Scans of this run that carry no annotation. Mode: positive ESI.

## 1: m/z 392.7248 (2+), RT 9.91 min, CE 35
over 25%: [70.066 84.045 84.081 86.097 102.055 129.102 149.023 150.027 175.119 328.203 329.194 383.720 392.725]
up to 25%: [69.413 86.061 104.071 112.087 127.087 131.082 171.076 195.289 618.685]

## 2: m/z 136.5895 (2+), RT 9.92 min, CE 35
over 25%: [70.066 175.119]
up to 25%: [60.056 71.069 72.082 98.061 112.087 116.071 130.098 144.066 157.109 158.092 176.123]

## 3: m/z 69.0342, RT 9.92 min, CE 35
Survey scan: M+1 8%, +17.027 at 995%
over 25%: [69.034]
up to 25%: [53.003 53.998 54.960 56.611 60.425 60.513 62.236 63.859 65.293 65.338]

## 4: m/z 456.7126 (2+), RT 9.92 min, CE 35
over 25%: [70.066 127.087 129.102 169.061 212.095 229.118]
up to 25%: [75.056 84.045 84.081 86.061 104.071 110.072 129.066 141.066 143.082 152.034 155.081 171.076 186.088 213.098 244.166 727.336]

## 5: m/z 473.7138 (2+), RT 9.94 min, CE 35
over 25%: [70.066 129.102 187.108 244.165]
up to 25%: [72.081 84.045 84.081 86.060 86.097 102.055 115.087 127.087 147.113 155.081 171.076 226.155 227.114 230.113 244.129 245.168 456.218 760.323]

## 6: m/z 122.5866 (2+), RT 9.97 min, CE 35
over 25%: [70.066 84.081 130.086]
up to 25%: [60.508 65.340 65.356 67.055 71.069 73.744 76.929 77.055 80.050 85.085 105.070 111.716 112.076 115.087 122.587 131.090 147.113 153.102 208.649]

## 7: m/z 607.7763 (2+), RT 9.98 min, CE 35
over 25%: [86.061 189.087]
up to 25%: [115.087 127.087 129.102 155.081 171.076 187.071 190.091 201.087 226.118 276.119 657.293 714.315 854.412 882.406 939.423 998.468 999.464 1008.449 1026.458 1027.463]

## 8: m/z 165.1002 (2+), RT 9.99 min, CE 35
over 25%: [70.066 136.590 175.119]
up to 25%: [60.056 71.069 95.061 112.087 115.087 116.071 120.081 127.087 130.098 137.091 140.082 157.108 158.092 176.115 176.123 185.104 255.145 272.172 273.175]

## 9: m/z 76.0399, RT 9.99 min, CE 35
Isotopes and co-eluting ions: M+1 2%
over 25%: [76.040]
up to 25%: [60.549 66.500 67.989]

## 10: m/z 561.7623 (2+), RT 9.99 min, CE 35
over 25%: [86.061 127.087 129.103 171.076 260.124 268.129 298.642 329.157 357.177 432.203 499.226 694.363 766.348 767.349]
up to 25%: [112.087 143.082 155.081 228.135 304.877 347.170 383.678 637.305]

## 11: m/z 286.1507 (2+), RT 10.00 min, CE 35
over 25%: [70.066 286.151]
up to 25%: [84.045 110.072 112.087 115.087 116.071 124.039 127.087 154.061 155.082 156.077 158.092 175.119 226.119 227.103 251.113 252.098 268.141 269.124 329.193 416.224]

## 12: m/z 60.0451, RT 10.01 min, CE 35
over 25%: [60.045]
up to 25%: [56.124 56.148 58.213]

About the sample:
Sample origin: Bacteroides thetaiotaomicron
MS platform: Thermo Q-Exactive HF
This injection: time: 24 h; material: microbial cells; method: HILIC-HRMS; treatment: 13C-labelled inulin tracer; strain: ATCC 29148
Data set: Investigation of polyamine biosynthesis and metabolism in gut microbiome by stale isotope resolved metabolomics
